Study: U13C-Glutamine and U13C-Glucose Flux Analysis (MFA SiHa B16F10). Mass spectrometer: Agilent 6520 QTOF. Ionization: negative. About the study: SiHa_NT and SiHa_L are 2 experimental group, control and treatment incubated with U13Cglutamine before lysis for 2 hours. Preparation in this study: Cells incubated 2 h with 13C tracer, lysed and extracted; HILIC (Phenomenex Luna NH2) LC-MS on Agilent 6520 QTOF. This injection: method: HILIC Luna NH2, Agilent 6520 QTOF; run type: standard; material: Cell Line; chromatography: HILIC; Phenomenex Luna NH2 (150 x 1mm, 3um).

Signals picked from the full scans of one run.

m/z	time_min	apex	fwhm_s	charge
255.236	32.95	3.2e3	109	-
291.102	33.18	2.6e3	58	-
174.958	33.46	2.7e3	73	-
999.925	33.78	4.9e3	5	1
980.019	33.80	1.4e5	5	1
966.003	33.80	6.4e4	4	1
805.988	33.80	3.6e4	4	1
119.035	33.80	3.2e4	5	1
955.974	33.80	2.9e4	4	1
1040.041	33.80	1.4e4	4	1
982.999	33.80	6.4e3	4	-
705.992	33.80	4.6e3	5	-
691.979	33.80	4.1e3	3	-
312.989	33.93	2.5e3	10	-
173.960	33.95	3.9e3	132	-
249.041	33.96	3.6e3	113	-
325.031	34.03	3.8e3	122	-
208.074	34.06	5.7e3	54	-
271.101	34.08	1.1e4	309	-
325.033	34.13	4.0e3	15	-
